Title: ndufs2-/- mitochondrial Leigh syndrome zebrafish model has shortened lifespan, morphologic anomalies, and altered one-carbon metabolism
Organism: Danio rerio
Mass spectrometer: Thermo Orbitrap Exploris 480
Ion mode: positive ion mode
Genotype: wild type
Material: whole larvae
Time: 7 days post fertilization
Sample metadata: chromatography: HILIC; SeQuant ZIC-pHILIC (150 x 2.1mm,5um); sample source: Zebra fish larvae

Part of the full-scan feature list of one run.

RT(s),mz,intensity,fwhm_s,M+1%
41,211.137,1.6e5,12,-
41,166.108,1.5e5,13,-
41,207.124,1.4e5,12,-
41,114.893,1.4e5,10,-
41,98.919,1.3e5,10,-
41,167.079,1.3e5,12,-
41,127.123,8.8e4,12,-
41,280.122,8.0e4,12,-
41,166.087,7.5e4,12,-
42,171.149,1.7e6,6,11
42,171.113,1.5e6,9,9
42,250.051,1.0e6,12,8
42,234.077,9.6e5,12,8
42,210.080,6.4e5,16,9
42,112.896,3.9e5,12,-
42,208.118,2.6e5,16,-
42,90.091,2.4e5,16,-
42,179.064,1.3e5,13,-
42,101.071,1.1e5,12,-
42,250.988,1.0e5,12,-
42,95.061,9.7e4,13,-
42,215.126,8.3e4,10,-
42,248.036,7.7e4,9,-
42,139.915,7.5e4,10,-
42,153.139,7.4e4,12,-
42,273.168,7.4e4,12,-
44,124.087,6.5e5,19,9
44,165.114,5.2e5,32,-
44,166.098,2.6e5,13,-
44,99.055,2.1e5,16,-
44,83.060,1.9e5,13,-
44,114.066,1.7e5,14,-
44,146.081,1.6e5,14,-
44,134.118,1.6e5,14,-
44,136.112,1.5e5,13,-
44,210.088,1.5e5,12,-
44,184.145,1.2e5,13,-
44,88.051,1.2e5,12,-
44,228.233,1.1e5,12,-
44,423.184,1.1e5,9,-
